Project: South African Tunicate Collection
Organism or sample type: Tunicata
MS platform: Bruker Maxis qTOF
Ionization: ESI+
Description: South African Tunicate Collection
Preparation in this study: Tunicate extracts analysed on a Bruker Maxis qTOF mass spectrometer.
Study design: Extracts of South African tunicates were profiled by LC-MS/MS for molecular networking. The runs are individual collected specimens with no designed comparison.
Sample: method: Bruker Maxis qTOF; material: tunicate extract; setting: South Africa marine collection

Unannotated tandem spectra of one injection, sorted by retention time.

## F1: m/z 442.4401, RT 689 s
minor [0-20%]: 140.146 / 230.187 / 274.218 / 398.331 / 426.379 / 439.333 / 440.298 / 440.384 / 440.420 | major [20-100%]: 442.440

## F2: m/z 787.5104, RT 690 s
minor [0-20%]: 95.085 / 179.116 / 184.075 / 238.186 / 545.360 / 553.383 / 738.484 / 747.563 / 783.550 / 784.591 / 785.506 / 785.588 | major [20-100%]: 787.507

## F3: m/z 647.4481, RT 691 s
minor [0-20%]: 149.059 / 165.056 / 184.074 / 190.124 / 193.050 / 211.060 / 212.063 / 229.070 / 245.114 / 258.154 / 286.143 / 304.155 / 318.178 / 322.161 / 337.109 / 378.220 / 405.187 / 406.228 / 423.200 / 424.207 / 475.305 / 490.340 / 536.327 / 591.383 / 644.560 / 645.486 | major [20-100%]: 535.323 / 647.449

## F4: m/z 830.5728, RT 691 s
minor [0-20%]: 259.100 / 270.148 / 272.164 / 277.104 / 288.162 / 306.171 / 309.278 / 310.280 / 332.144 / 335.177 / 374.162 / 549.252 / 656.412 / 657.408 / 658.436 / 718.455 / 768.531 / 769.546 / 770.548 / 771.553 / 772.556 / 826.590 / 827.618 / 828.681 | major [20-100%]: 295.117 / 334.167 / 828.555 / 830.572

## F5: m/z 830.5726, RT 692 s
minor [0-20%]: 180.103 / 231.105 / 249.112 / 260.170 / 270.147 / 277.105 / 286.143 / 288.162 / 295.118 / 296.117 / 300.156 / 306.173 / 316.157 / 334.162 / 344.176 / 374.158 / 400.246 / 598.395 / 657.413 / 658.425 / 718.457 / 768.535 / 769.535 / 770.546 / 771.557 / 828.688 | major [20-100%]: 828.556 / 830.573

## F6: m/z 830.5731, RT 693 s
minor [0-20%]: 214.159 / 260.165 / 270.152 / 274.142 / 277.105 / 288.158 / 289.163 / 290.171 / 295.118 / 305.170 / 306.174 / 309.279 / 316.154 / 332.148 / 334.166 / 335.163 / 546.292 / 575.352 / 598.405 / 656.417 / 658.435 / 659.425 / 660.439 / 717.433 / 771.561 | major [20-100%]: 770.551 / 828.554 / 830.573

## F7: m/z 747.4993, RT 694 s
minor [0-20%]: 161.101 / 184.073 / 205.088 / 207.109 / 207.138 / 223.098 / 233.083 / 252.093 / 269.102 / 317.177 / 463.229 / 464.233 / 575.353 / 576.357 / 577.377 / 632.411 / 635.379 / 687.481 / 710.758 / 711.380 / 712.385 / 745.538 / 745.653 | major [20-100%]: 251.094 / 709.379 / 710.386 / 744.538 / 747.503

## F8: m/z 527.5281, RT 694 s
minor [0-20%]: 109.104 / 188.149 / 273.189 / 302.284 / 305.287 / 306.301 / 316.279 / 317.287 / 318.297 / 320.311 / 324.244 / 331.314 / 332.310 / 341.955 / 344.309 / 345.328 / 355.313 / 447.374 / 481.361 / 511.496 / 525.286 / 525.416 / 525.516 | major [20-100%]: 527.530

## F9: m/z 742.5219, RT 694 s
minor [0-20%]: 122.098 / 153.057 / 184.076 / 205.085 / 223.098 / 234.153 / 269.101 / 308.150 / 381.229 / 403.206 / 410.284 / 458.244 / 460.269 / 518.278 / 520.289 / 520.331 / 553.371 / 570.368 / 575.360 / 576.389 / 630.394 / 631.392 / 632.411 / 635.372 / 665.504 / 740.564 | major [20-100%]: 251.090 / 742.519

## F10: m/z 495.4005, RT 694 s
minor [0-20%]: 148.125 / 251.811 / 294.317 / 478.448 / 480.394 / 491.446 / 493.360 | major [20-100%]: 495.402

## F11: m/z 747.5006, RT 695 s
minor [0-20%]: 161.097 / 177.091 / 189.092 / 205.087 / 223.096 / 224.098 / 233.083 / 252.096 / 269.104 / 317.172 / 463.230 / 515.330 / 575.357 / 576.359 / 635.377 / 636.383 / 666.528 / 687.481 / 688.490 / 689.490 / 710.380 / 711.378 / 743.527 / 744.538 / 745.537 | major [20-100%]: 251.093 / 709.382 / 747.503

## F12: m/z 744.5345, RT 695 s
minor [0-20%]: 177.093 / 187.074 / 189.093 / 205.087 / 223.097 / 252.095 / 270.107 / 290.146 / 305.176 / 308.151 / 463.231 / 515.335 / 572.392 / 630.396 / 632.413 / 635.378 / 636.380 / 666.517 / 684.513 / 685.509 / 688.488 | major [20-100%]: 233.081 / 251.092 / 269.103 / 575.355 / 687.476 / 742.523 / 744.538

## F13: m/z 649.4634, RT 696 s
minor [0-20%]: 149.062 / 167.070 / 177.061 / 184.072 / 186.126 / 195.066 / 196.071 / 214.079 / 253.074 / 305.171 / 363.178 / 365.193 / 389.267 / 405.195 / 407.245 / 423.200 / 424.198 / 425.216 / 477.324 / 478.320 / 536.332 / 537.338 / 589.448 / 590.450 | major [20-100%]: 213.077 / 535.321 / 647.453 / 649.466

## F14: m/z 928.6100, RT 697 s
minor [0-20%]: 188.109 / 251.155 / 280.170 / 317.175 / 318.164 / 326.176 / 336.168 / 344.186 / 345.187 / 354.171 / 372.180 / 390.189 / 391.194 / 420.165 / 575.407 / 694.460 / 756.465 / 757.468 / 808.554 / 809.570 / 816.501 / 857.610 / 868.580 / 869.599 / 870.596 / 925.642 / 926.638 | major [20-100%]: 928.612

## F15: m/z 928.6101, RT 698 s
minor [0-20%]: 48.079 / 160.103 / 206.128 / 225.103 / 252.183 / 280.175 / 308.174 / 326.177 / 328.194 / 345.188 / 354.170 / 372.180 / 390.192 / 391.193 / 392.200 / 403.200 / 408.202 / 507.349 / 644.336 / 756.468 / 761.451 / 869.591 / 870.620 / 924.595 / 925.642 | major [20-100%]: 344.182 / 868.584 / 928.614

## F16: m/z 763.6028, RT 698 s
minor [0-20%]: 168.080 / 264.267 / 265.256 / 283.295 / 296.851 / 300.300 / 306.213 / 313.178 / 344.221 / 410.144 / 564.536 / 582.549 / 601.560 / 602.562 / 623.501 / 748.549 / 759.558 / 760.182 / 760.219 / 760.524 / 760.627 / 761.222 / 761.517 | major [20-100%]: 184.072 / 282.278 / 600.563 / 761.568 / 763.607

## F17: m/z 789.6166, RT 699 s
minor [0-20%]: 166.066 / 173.133 / 184.074 / 200.150 / 289.080 / 311.199 / 318.312 / 506.325 / 554.383 / 778.057 / 784.594 / 785.591 / 786.558 / 787.535 | major [20-100%]: 789.622

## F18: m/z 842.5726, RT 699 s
minor [0-20%]: 272.163 / 282.147 / 300.161 / 301.161 / 301.681 / 309.136 / 313.220 / 316.293 / 318.171 / 328.155 / 364.183 / 558.303 / 587.373 / 610.422 / 670.423 / 671.453 / 672.437 / 737.477 / 738.468 / 739.490 / 782.553 / 783.549 / 784.546 / 839.551 / 839.602 / 840.616 | major [20-100%]: 346.167 / 842.576

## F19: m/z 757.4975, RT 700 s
minor [0-20%]: 176.119 / 282.276 / 283.046 / 283.258 / 299.067 / 300.288 / 309.280 / 310.281 / 347.265 / 355.066 / 548.395 / 549.396 / 600.547 / 619.436 / 647.437 / 691.630 / 712.380 / 739.488 / 741.484 / 753.454 / 754.578 / 755.484 / 755.557 / 755.646 | major [20-100%]: 184.074 / 757.502

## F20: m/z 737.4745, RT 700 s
minor [0-20%]: 308.149 / 575.429 / 735.534 | major [20-100%]: 737.477

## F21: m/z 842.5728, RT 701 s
minor [0-20%]: 254.152 / 272.165 / 282.150 / 300.159 / 318.171 / 319.173 / 328.157 / 329.157 / 364.177 / 366.185 / 527.338 / 555.339 / 587.351 / 610.409 / 611.401 / 670.430 / 671.427 / 722.536 / 730.454 / 731.460 / 782.553 / 783.559 / 784.588 / 839.550 / 839.762 / 840.596 | major [20-100%]: 346.167 / 842.576

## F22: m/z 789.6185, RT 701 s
minor [0-20%]: 184.077 / 229.800 / 253.203 / 257.926 / 259.173 / 400.208 / 447.276 / 675.409 / 744.596 / 785.605 / 786.559 / 787.545 / 787.754 | major [20-100%]: 789.624

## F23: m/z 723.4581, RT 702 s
minor [0-20%]: 168.082 / 182.201 / 184.072 / 251.089 / 280.238 / 308.151 / 340.217 / 360.262 / 403.832 / 427.318 / 496.283 / 623.476 / 663.436 / 663.477 / 684.333 / 685.445 / 719.490 / 720.478 / 720.550 / 720.709 / 721.002 / 721.480 / 721.530 / 721.551 / 721.567 / 721.672 / 721.823 | major [20-100%]: 723.458

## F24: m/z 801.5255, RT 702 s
minor [0-20%]: 108.088 / 119.088 / 184.074 / 185.076 / 227.199 / 236.232 / 365.144 / 415.254 / 540.438 / 567.429 / 797.510 / 798.522 / 798.607 / 799.529 / 799.595 | major [20-100%]: 801.528

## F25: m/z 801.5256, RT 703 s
minor [0-20%]: 133.106 / 184.075 / 278.932 / 299.182 / 441.163 / 765.526 / 798.589 / 799.529 / 799.595 / 799.650 | major [20-100%]: 801.529

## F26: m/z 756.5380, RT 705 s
minor [0-20%]: 150.095 / 184.071 / 228.145 / 256.134 / 274.143 / 292.160 / 302.139 / 317.175 / 321.157 / 473.281 / 584.394 / 585.392 / 585.461 / 586.402 / 644.422 / 645.434 / 696.517 / 697.523 / 698.516 / 699.523 / 711.372 / 712.384 / 713.390 / 753.578 / 754.517 / 754.561 | major [20-100%]: 320.149 / 756.542

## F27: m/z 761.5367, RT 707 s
minor [0-20%]: 168.080 / 168.104 / 219.100 / 246.151 / 257.141 / 265.106 / 274.146 / 275.151 / 279.237 / 309.269 / 317.167 / 320.149 / 321.158 / 473.271 / 503.311 / 526.324 / 585.394 / 586.388 / 613.492 / 699.513 / 701.489 / 756.535 / 758.638 | major [20-100%]: 757.537 / 758.543 / 759.538 / 759.583 / 761.529

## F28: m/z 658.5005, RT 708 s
minor [0-20%]: 133.064 / 137.055 / 151.076 / 161.059 / 179.071 / 189.053 / 208.072 / 226.082 / 243.087 / 355.216 / 377.194 / 434.251 / 435.260 / 437.213 / 467.337 / 490.320 / 547.384 / 550.337 / 602.450 / 655.518 / 656.492 | major [20-100%]: 207.067 / 225.077 / 489.320 / 546.376 / 549.339 / 601.444 / 658.502

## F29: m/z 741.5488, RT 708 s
minor [0-20%]: 120.969 / 136.066 / 149.137 / 209.182 / 311.312 / 526.407 / 575.427 / 576.427 / 675.529 / 682.487 / 723.539 / 737.958 / 738.517 / 739.672 / 740.037 / 741.550 | major [20-100%]: 739.491

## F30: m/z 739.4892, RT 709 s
minor [0-20%]: 96.103 / 173.131 / 237.120 / 256.130 / 258.136 / 260.137 / 265.106 / 331.302 / 352.220 / 421.237 / 463.307 / 575.429 / 576.442 / 578.431 / 620.509 / 683.503 / 734.988 / 735.495 / 736.657 / 737.479 / 737.627 | major [20-100%]: 739.493

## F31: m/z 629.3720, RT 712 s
minor [0-20%]: 119.053 / 135.116 / 154.098 / 223.072 / 242.156 / 313.279 / 331.230 / 333.255 / 574.867 / 584.395 / 592.421 / 627.290 / 627.491 / 627.554 | major [20-100%]: 629.373

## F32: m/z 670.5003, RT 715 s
minor [0-20%]: 177.089 / 182.159 / 193.117 / 239.098 / 295.205 / 316.129 / 334.125 / 428.236 / 447.254 / 448.255 / 492.401 / 559.381 / 560.387 / 629.371 / 646.443 / 667.343 / 668.432 / 668.595 | major [20-100%]: 446.252 / 558.378 / 670.503

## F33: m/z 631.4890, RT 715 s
minor [0-20%]: 200.164 / 353.234 / 369.358 / 545.427 / 628.321 / 628.522 / 628.569 / 628.692 / 629.519 | major [20-100%]: 631.493

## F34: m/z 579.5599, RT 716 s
minor [0-20%]: 97.068 / 298.311 / 316.282 / 329.304 / 330.297 / 332.309 / 344.326 / 357.332 / 359.343 / 360.351 / 371.337 / 383.340 / 400.378 / 427.402 / 464.308 / 465.317 / 556.023 / 576.593 / 577.344 / 577.443 | major [20-100%]: 331.304 / 576.435 / 579.561

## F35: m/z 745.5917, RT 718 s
minor [0-20%]: 184.078 / 245.114 / 268.188 / 309.140 / 575.432 / 677.493 / 741.523 / 742.508 / 742.570 / 743.237 / 743.501 / 743.570 / 743.719 | major [20-100%]: 709.385 / 745.593

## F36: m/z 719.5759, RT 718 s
minor [0-20%]: 239.236 / 263.123 / 309.285 / 430.396 / 465.329 / 633.528 / 663.463 / 715.540 / 715.647 / 716.498 / 717.504 / 717.566 / 717.967 | major [20-100%]: 719.577

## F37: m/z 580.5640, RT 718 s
minor [0-20%]: 249.195 / 273.231 / 299.215 / 343.310 / 352.167 / 357.329 / 359.335 / 373.349 / 454.444 / 465.306 / 563.529 / 577.326 / 577.546 / 578.326 / 578.554 | major [20-100%]: 576.430 / 577.434 / 578.436 / 580.565

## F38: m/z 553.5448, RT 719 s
minor [0-20%]: 109.064 / 153.055 / 181.050 / 182.053 / 199.058 / 236.234 / 288.255 / 298.311 / 298.344 / 303.275 / 312.188 / 316.289 / 319.304 / 331.309 / 332.314 / 346.337 / 357.332 / 358.339 / 359.343 / 360.350 / 371.344 / 385.355 / 534.485 / 550.630 / 551.348 / 551.525 / 551.632 | major [20-100%]: 553.543

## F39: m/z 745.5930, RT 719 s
minor [0-20%]: 184.073 / 194.190 / 463.292 / 522.261 / 545.225 / 585.448 / 633.390 / 709.381 / 739.373 / 741.141 / 741.488 / 741.844 / 742.507 / 742.971 / 743.536 | major [20-100%]: 745.590

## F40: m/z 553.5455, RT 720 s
minor [0-20%]: 107.062 / 181.051 / 199.055 / 246.239 / 270.279 / 287.247 / 288.255 / 303.275 / 315.281 / 316.290 / 318.307 / 330.296 / 331.311 / 332.311 / 343.313 / 344.316 / 345.317 / 359.344 / 373.341 / 399.372 / 411.344 / 448.383 / 534.488 / 536.551 / 550.626 / 551.529 / 551.627 | major [20-100%]: 553.544

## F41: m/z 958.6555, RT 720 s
minor [0-20%]: 285.114 / 291.220 / 293.170 / 303.117 / 316.209 / 321.127 / 331.115 / 367.140 / 370.182 / 378.187 / 386.161 / 404.184 / 405.194 / 406.188 / 423.203 / 462.247 / 621.415 / 784.483 / 898.631 / 899.636 / 901.597 / 902.604 / 954.695 / 955.690 / 956.644 / 956.665 | major [20-100%]: 349.128 / 958.660

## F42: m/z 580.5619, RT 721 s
minor [0-20%]: 317.296 / 326.266 / 331.317 / 399.362 / 413.398 / 416.381 / 481.484 / 578.435 | major [20-100%]: 577.429 / 580.563

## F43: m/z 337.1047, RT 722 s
minor [0-20%]: 97.064 / 179.069 / 335.150 / 335.187 / 335.292 | major [20-100%]: 337.106

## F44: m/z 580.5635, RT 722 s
minor [0-20%]: 134.980 / 135.092 / 302.279 / 332.305 / 411.376 / 509.486 / 577.468 / 577.535 / 578.461 / 578.666 | major [20-100%]: 311.287 / 577.382 / 577.420 / 578.427 / 578.522 / 580.558

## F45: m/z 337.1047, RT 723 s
minor [0-20%]: 335.292 | major [20-100%]: 337.106

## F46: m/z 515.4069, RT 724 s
minor [0-20%]: 190.161 / 453.793 / 483.821 / 484.389 / 484.448 / 485.390 / 494.458 / 513.413 | major [20-100%]: 483.383 / 515.409

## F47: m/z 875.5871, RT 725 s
minor [0-20%]: 181.102 / 277.108 / 279.129 / 306.108 / 308.109 / 332.170 / 337.120 / 362.164 / 381.186 / 478.335 / 588.341 / 617.403 / 663.462 / 700.499 / 704.451 / 757.562 / 760.494 / 812.587 / 813.615 / 815.575 / 816.560 / 817.568 / 871.627 | major [20-100%]: 305.099 / 323.115 / 872.620 / 873.633 / 875.581

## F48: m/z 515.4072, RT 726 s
minor [0-20%]: 190.163 / 365.286 / 484.383 / 485.379 / 513.409 | major [20-100%]: 483.384 / 515.410

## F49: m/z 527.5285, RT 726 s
minor [0-20%]: 290.267 / 298.269 / 524.450 / 524.603 / 525.528 / 525.850 | major [20-100%]: 525.450 / 527.529

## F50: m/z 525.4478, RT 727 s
minor [0-20%]: 191.157 / 282.270 / 290.286 / 305.301 / 331.307 / 345.327 / 522.446 / 522.595 / 523.235 / 523.433 / 523.603 | major [20-100%]: 525.450

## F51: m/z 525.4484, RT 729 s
minor [0-20%]: 164.114 / 224.173 / 270.324 / 290.277 / 291.286 / 305.298 / 331.314 / 522.450 / 522.608 / 523.232 / 523.274 / 523.441 / 523.605 | major [20-100%]: 525.451
